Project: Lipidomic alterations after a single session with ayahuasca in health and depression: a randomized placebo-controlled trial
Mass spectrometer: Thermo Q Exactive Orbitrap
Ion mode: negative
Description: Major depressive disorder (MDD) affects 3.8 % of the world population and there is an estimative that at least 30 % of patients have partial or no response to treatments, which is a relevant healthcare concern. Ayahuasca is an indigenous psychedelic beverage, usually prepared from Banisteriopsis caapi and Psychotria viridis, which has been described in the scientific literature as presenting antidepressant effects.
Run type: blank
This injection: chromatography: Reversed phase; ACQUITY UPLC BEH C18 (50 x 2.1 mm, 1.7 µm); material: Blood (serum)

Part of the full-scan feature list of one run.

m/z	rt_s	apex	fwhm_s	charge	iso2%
216.9168	270	1.3e5	56	-	-
169.9360	270	1.0e5	42	-	-
155.0082	270	7.9e4	7	-	-
142.0121	271	7.8e4	10	-	-
217.1081	271	7.8e4	20	-	-
331.1761	271	6.8e4	7	-	-
146.9598	272	2.0e5	31	-	-
140.9721	272	1.7e5	29	-	-
146.9194	272	9.1e4	12	-	-
142.9751	272	6.3e4	6	-	-
187.1339	272	9.7e4	57	-	-
387.2025	272	7.3e4	12	-	-
208.0326	272	6.5e4	9	-	-
381.3374	272	6.3e4	17	-	-
256.9580	273	8.0e4	30	-	-
239.0957	273	7.9e4	3	-	-
147.0146	273	7.6e4	5	-	-
352.8569	273	7.4e4	9	-	-
257.2394	274	8.6e4	11	-	-
283.1914	274	6.1e4	10	-	-
125.8999	275	1.3e5	11	-	-
544.2864	275	7.1e4	9	-	-
111.0200	276	1.1e5	230	-	-
268.9423	276	6.3e4	8	-	-
327.1806	277	9.1e4	50	-	-
257.1030	278	1.0e5	129	-	-
171.0200	278	8.1e4	28	-	-
494.8280	278	7.7e4	15	-	-
144.0278	278	6.4e4	15	-	-
229.1079	279	9.0e4	5	-	-
183.0047	279	8.6e4	21	-	-
301.1294	279	8.2e4	9	-	-
274.8793	279	7.6e4	7	-	-
122.0248	279	6.7e4	37	-	-
217.0172	280	1.4e5	22	-	-
147.9702	280	9.7e4	33	-	-
339.2902	280	9.2e4	79	-	-
415.2335	280	6.9e4	10	-	-
116.0798	280	8.4e4	74	-	-
243.9531	280	7.8e4	36	-	-
389.1819	280	7.0e4	25	-	-
117.9287	280	6.8e4	4	-	-
544.2862	281	9.5e4	25	-	-
221.9994	281	7.1e4	5	-	-
169.0170	281	7.0e4	28	-	-
389.0763	281	6.7e4	9	-	-
141.0115	282	3.2e5	28	-	-
141.0244	282	1.7e5	124	-	-
140.9863	282	1.4e5	11	-	-
300.0809	282	1.0e5	67	-	-
172.1061	282	8.4e4	17	-	-
818.5872	282	7.1e4	9	-	-
816.5765	283	2.6e5	82	-	-
175.0975	283	1.0e5	10	-	-
465.2729	283	7.9e4	9	-	-
167.0713	283	6.6e4	4	-	-
141.0113	283	3.5e5	13	-	-
131.0615	283	9.1e4	11	-	-
213.0155	283	8.0e4	11	-	-
334.9928	283	6.2e4	9	-	-
176.9810	284	9.5e4	44	-	-
355.0106	284	9.5e4	24	-	-
490.8729	284	9.2e4	35	-	-
457.9983	284	7.5e4	35	-	-
155.0085	284	7.3e4	7	-	-
217.0903	285	1.1e5	17	-	-
444.8635	285	8.7e4	7	-	-
550.8396	285	6.2e4	7	-	-
197.9631	286	3.4e5	70	-	-
125.9002	286	1.3e5	11	-	-
376.8913	286	7.8e4	17	-	-
172.9538	286	7.0e4	6	-	-
212.9285	287	8.9e4	14	-	-
316.9247	287	8.1e4	5	-	-
343.1762	287	7.8e4	12	-	-
285.2070	287	7.0e4	11	-	-
229.1444	288	8.7e4	32	-	-
144.0278	288	1.0e5	39	-	-
217.0207	288	8.9e4	20	-	-
300.2626	288	7.2e4	8	-	-
331.1764	288	6.2e4	12	-	-
146.9720	289	2.5e5	23	-	-
241.1808	289	1.1e5	31	-	-
187.1341	289	1.0e5	4	-	-
283.1914	289	7.8e4	14	-	-
253.1444	289	7.8e4	5	-	-
534.8203	289	7.5e4	7	-	-
227.0926	289	7.3e4	9	-	-
189.0074	289	7.0e4	6	-	-
142.0122	289	6.7e4	12	-	-
141.0063	289	6.4e4	7	-	-
336.9519	289	6.3e4	12	-	-
216.9943	290	2.7e5	33	-	-
146.9601	290	2.0e5	15	-	-
249.1496	290	9.1e4	22	-	-
208.0326	290	6.9e4	5	-	-
214.1895	290	6.7e4	11	-	-
259.1188	291	8.1e4	32	-	-
259.1551	291	8.0e4	8	-	-
572.8048	291	7.5e4	14	-	-
256.9580	291	7.4e4	7	-	-
268.9425	291	7.1e4	6	-	-
391.3160	291	7.0e4	9	-	-
231.0873	291	9.9e4	22	-	-
356.9771	291	8.1e4	25	-	-
396.1462	292	7.0e4	9	-	-
172.1060	292	6.9e4	11	-	-
347.8781	292	6.3e4	8	-	-
248.0799	293	1.3e5	7	-	-
128.0046	293	9.1e4	41	-	-
255.1238	293	6.9e4	12	-	-
225.1133	293	7.3e4	20	-	-
217.1081	294	9.7e4	28	-	-
219.9991	294	9.7e4	65	-	-
187.1340	294	9.6e4	4	-	-
410.1621	294	9.5e4	31	-	-
239.0956	294	9.2e4	20	-	-
301.1293	295	8.0e4	12	-	-
131.0350	295	8.0e4	12	-	-
285.2073	295	7.9e4	3	-	-
165.0556	295	7.3e4	11	-	-
122.0248	295	6.6e4	9	-	-
448.8464	296	8.5e4	27	-	-
113.0245	296	8.0e4	37	-	-
568.9482	296	6.2e4	5	-	-
253.2173	296	2.2e5	25	-	-
199.0529	296	6.4e4	5	-	-
434.9320	297	1.3e5	35	-	-
344.9990	297	8.8e4	7	-	-
225.1495	297	7.9e4	9	-	-
320.9971	297	7.4e4	14	-	-
146.9741	298	6.6e4	4	-	-
146.9602	299	2.1e5	17	-	-
512.8381	299	7.8e4	17	-	-
496.3131	299	1.0e5	22	-	-
187.0612	299	7.5e4	20	-	-
817.5791	300	1.4e5	44	1	-
216.9886	300	1.3e5	21	-	-
280.2363	300	1.2e5	88	-	-
100.9336	300	1.0e5	16	-	-
301.0775	300	7.9e4	4	-	-
345.1553	300	7.6e4	20	-	-
494.3414	300	7.6e4	8	-	-
175.0975	300	7.5e4	25	-	-
343.0371	300	7.0e4	8	-	-
403.2339	300	6.7e4	4	-	-
327.2540	300	6.7e4	13	-	-
141.0115	301	3.5e5	17	-	-
316.9251	301	9.5e4	9	-	-
146.9195	301	9.4e4	22	-	-
329.1606	301	9.1e4	36	-	-
274.9622	301	8.8e4	56	-	-
246.9941	301	7.9e4	12	-	-
213.0770	301	6.5e4	7	-	-
234.9286	301	8.4e4	64	-	-
231.0873	301	7.0e4	9	-	-
213.1135	301	6.4e4	9	-	-
123.0564	301	6.3e4	9	-	-
136.8631	302	9.5e4	82	-	-
189.0074	302	9.0e4	14	-	-
258.9164	302	8.2e4	38	-	-
303.1449	302	7.6e4	24	-	-
451.8753	302	7.0e4	9	-	-
842.5912	303	6.4e4	4	-	-
245.1030	303	6.1e4	6	-	-
291.0075	304	8.2e4	31	-	-
369.3008	304	7.8e4	14	-	-
268.9423	304	6.3e4	13	-	-
230.9346	304	1.0e5	48	-	-
230.0281	305	1.1e5	192	-	-
217.0133	306	3.1e5	14	-	-
141.0616	306	1.8e5	61	-	-
217.0877	306	1.5e5	45	-	-
216.9883	306	1.3e5	21	-	-
418.9129	306	9.6e4	59	-	-
285.2709	306	9.0e4	33	-	-
271.2282	306	8.4e4	58	-	-
169.1235	306	7.3e4	7	-	-
243.9532	306	7.2e4	10	-	-
229.1079	306	6.5e4	14	-	-
146.9598	306	2.3e5	15	-	-
301.0774	306	7.8e4	6	-	-
415.2337	306	7.2e4	4	-	-
142.0232	306	6.5e4	4	-	-
343.1761	306	6.4e4	7	-	-
216.9197	307	1.3e5	17	-	-
113.0609	307	8.6e4	7	-	-
130.0954	307	8.0e4	12	-	-
403.1971	307	7.4e4	19	-	-
141.0244	308	1.5e5	45	-	-
125.9001	308	1.4e5	17	-	-
222.9765	308	9.0e4	14	-	-
131.0350	308	8.2e4	9	-	-
818.5875	308	7.8e4	14	-	-
122.0248	308	6.7e4	26	-	-
249.1497	308	6.5e4	9	-	-
147.9465	308	6.4e4	15	-	-
469.3108	308	6.3e4	9	-	-
313.1652	309	1.0e5	54	-	-
215.1651	309	8.7e4	11	-	-
336.9519	309	7.8e4	10	-	-
256.9581	309	7.8e4	20	-	-
229.1443	309	7.1e4	18	-	-
217.0208	309	6.4e4	4	-	-
255.9606	309	9.5e4	31	-	-
139.0231	309	9.3e4	42	-	-
389.1816	309	6.3e4	8	-	-
182.9886	310	9.9e4	120	-	-
126.9872	310	9.8e4	27	-	-
259.1552	310	7.1e4	10	-	-
387.2026	311	9.7e4	34	-	-
259.1188	311	9.1e4	17	-	-
343.0367	311	8.4e4	16	-	-
448.9969	311	7.3e4	10	-	-
214.1896	311	6.1e4	6	-	-
389.2902	311	1.1e5	29	-	-
258.9163	311	9.1e4	4	-	-
163.0764	312	7.7e4	6	-	-
572.8047	312	7.5e4	14	-	-
127.0765	313	1.0e5	74	-	-
163.0401	313	1.0e5	33	-	-
332.8835	313	9.6e4	6	-	-
227.1290	313	8.7e4	45	-	-
197.0204	313	8.1e4	10	-	-
172.1061	313	7.3e4	15	-	-
318.0365	313	6.8e4	4	-	-
231.9434	314	1.2e5	43	-	-
246.9943	314	7.4e4	11	-	-
538.9984	314	2.1e5	58	-	-
141.0626	314	1.5e5	9	-	-
396.1462	314	7.8e4	22	-	-
490.8730	314	7.6e4	39	-	-
283.1916	314	7.2e4	10	-	-
142.9751	314	6.8e4	9	-	-
141.0115	315	3.4e5	22	-	-
695.3118	315	3.3e5	4	-	-
176.9809	315	9.7e4	4	-	-
231.0873	315	9.6e4	33	-	-
274.9622	315	8.7e4	28	-	-
334.9929	315	6.6e4	6	-	-
355.0107	315	6.6e4	10	-	-
146.9603	316	2.1e5	24	-	-
413.2207	316	8.9e4	20	-	-
186.1136	316	8.3e4	80	-	-
249.1497	316	7.8e4	3	-	-
331.1760	316	7.5e4	9	-	-
165.0193	316	7.5e4	9	-	-
113.0245	316	6.7e4	12	-	-
387.0260	317	1.3e5	27	-	-
457.9984	317	1.0e5	3	-	-
141.0071	317	7.9e4	12	-	-
130.9572	317	6.9e4	4	-	-
146.9717	317	2.1e5	33	-	-
243.1601	317	8.9e4	89	-	-
155.0082	317	6.2e4	7	-	-
550.8398	318	1.1e5	8	-	-
147.9702	318	8.8e4	34	-	-
475.2543	318	6.4e4	9	-	-
424.8563	319	8.5e4	32	-	-
492.2465	319	8.1e4	14	-	-
334.9927	319	6.8e4	6	-	-
117.0194	319	6.5e4	14	-	-
431.2285	320	8.3e4	12	-	-
356.9771	320	8.2e4	10	-	-
412.8739	320	7.1e4	17	-	-
141.0115	321	3.4e5	40	-	-
624.2359	321	8.1e4	30	-	-
125.9001	322	1.3e5	12	-	-
407.2652	322	7.3e4	12	-	-
141.0558	322	6.9e4	18	-	-
217.0897	322	1.2e5	14	-	-
303.1448	322	6.9e4	12	-	-
187.1340	323	9.1e4	34	-	-
183.0047	323	8.9e4	32	-	-
483.2630	323	8.3e4	18	-	-
616.3253	323	7.9e4	17	-	-
175.0975	323	7.4e4	15	-	-
568.9479	323	6.8e4	15	-	-
274.8797	323	6.8e4	8	-	-
217.0137	324	3.5e5	25	-	-
159.9756	324	9.6e4	88	-	-
139.0765	324	8.4e4	13	-	-
428.9149	324	8.0e4	15	-	-
167.0713	324	6.7e4	4	-	-
199.0527	324	6.4e4	8	-	-
139.0231	324	1.1e5	19	-	-
408.8698	324	9.6e4	34	-	-
406.9362	324	9.2e4	30	-	-
276.9430	325	9.8e4	5	-	-
572.8043	326	8.5e4	14	-	-
187.0612	326	8.3e4	11	-	-
251.1482	326	7.5e4	5	-	-
189.9796	326	7.1e4	5	-	-
146.9600	327	2.0e5	22	-	-
212.9285	327	7.3e4	14	-	-
305.1604	327	6.4e4	6	-	-
457.9983	327	1.0e5	40	-	-
229.1444	328	8.9e4	7	-	-
178.0955	328	8.7e4	18	-	-
369.3010	328	8.2e4	8	-	-
619.3002	328	7.6e4	5	-	-
123.0564	328	6.8e4	7	-	-
391.3054	328	6.4e4	10	-	-
216.9943	329	3.0e5	38	-	-
125.9002	329	1.5e5	11	-	-
169.9359	329	8.7e4	24	-	-
225.1134	329	8.0e4	9	-	-
131.0614	329	7.5e4	17	-	-
301.1292	329	6.5e4	18	-	-
453.2893	330	1.2e5	19	-	-
541.3232	330	1.1e5	15	-	-
176.9810	330	8.7e4	9	-	-
299.1499	330	8.1e4	69	-	-
172.9538	330	8.0e4	6	-	-
142.0121	330	8.0e4	27	-	-
153.0922	330	7.4e4	6	-	-
336.9520	330	6.9e4	27	-	-
396.1459	330	6.7e4	8	-	-
318.0366	330	6.2e4	7	-	-
127.0765	330	8.7e4	4	-	-
100.9336	330	7.5e4	17	-	-
139.0071	332	7.3e4	17	-	-
217.1080	332	7.2e4	4	-	-
285.2708	332	1.2e5	21	-	-
301.1656	332	8.0e4	5	-	-
547.3114	332	7.9e4	32	-	-
213.0156	332	7.4e4	6	-	-
332.8836	332	7.1e4	4	-	-
367.8854	333	7.9e4	4	-	-
157.0355	333	7.0e4	7	-	-
543.2294	333	6.8e4	7	-	-
165.0558	333	6.5e4	9	-	-
142.0232	333	6.2e4	14	-	-
169.0170	333	6.1e4	8	-	-
467.2861	334	2.2e5	72	-	-
396.9827	334	1.1e5	96	-	-
407.2650	334	7.0e4	8	-	-
156.9811	334	6.3e4	9	-	-
327.1449	334	6.2e4	17	-	-
512.8382	335	1.1e5	9	-	-
356.9767	335	8.1e4	6	-	-
435.8611	335	6.4e4	14	-	-
197.1182	335	6.2e4	6	-	-
167.0714	335	9.0e4	12	-	-
217.0208	335	8.3e4	17	-	-
243.9531	335	8.0e4	14	-	-
625.2368	335	7.7e4	7	-	-
357.1917	335	7.6e4	16	-	-
313.1653	335	7.6e4	17	-	-
445.2433	335	7.2e4	9	-	-
146.9597	336	1.9e5	9	-	-
216.9888	336	1.5e5	17	-	-
282.9712	336	1.1e5	62	-	-
149.0607	336	9.8e4	25	-	-
259.1189	336	8.6e4	32	-	-
259.1552	336	7.4e4	23	-	-
251.1481	336	6.2e4	6	-	-
373.1867	337	1.2e5	18	-	-
361.0120	337	1.2e5	71	-	-
361.1871	337	8.1e4	5	-	-
217.0139	337	3.4e5	23	-	-
146.9717	337	2.1e5	38	-	-
217.0171	337	1.4e5	37	-	-
146.9185	337	9.7e4	39	-	-
550.8395	337	8.1e4	5	-	-
213.0769	337	7.8e4	14	-	-
371.1703	337	7.1e4	9	-	-
285.1346	337	6.7e4	7	-	-
268.9424	337	6.3e4	9	-	-
360.9767	338	3.0e5	162	-	-
257.2395	338	1.1e5	74	-	-
127.0765	338	9.0e4	15	-	-
375.1662	338	8.2e4	19	-	-
619.2998	338	7.7e4	7	-	-
213.1134	338	6.8e4	6	-	-
216.9188	339	1.4e5	19	-	-
614.9843	339	1.3e5	80	-	-
178.0954	339	9.4e4	15	-	-
303.1452	339	8.3e4	19	-	-
318.0367	339	7.7e4	7	-	-
333.1554	340	7.8e4	6	-	-
381.3373	340	9.8e4	112	-	-
165.0193	340	9.4e4	10	-	-
616.3262	340	8.0e4	7	-	-
141.0124	341	2.1e5	4	-	-
140.9728	341	1.6e5	12	-	-
271.2281	341	1.0e5	41	-	-
241.1808	341	9.7e4	43	-	-
131.0350	341	9.6e4	38	-	-
572.8043	342	9.7e4	12	-	-
276.9430	342	9.0e4	8	-	-
144.0278	342	8.4e4	30	-	-
315.9357	342	6.8e4	4	-	-
410.1627	342	6.4e4	7	-	-
320.9968	342	8.7e4	5	-	-
187.0612	342	7.5e4	6	-	-
141.0558	342	6.7e4	15	-	-
146.9601	343	2.1e5	24	-	-
155.1077	343	9.7e4	158	-	-
301.1658	343	6.2e4	7	-	-
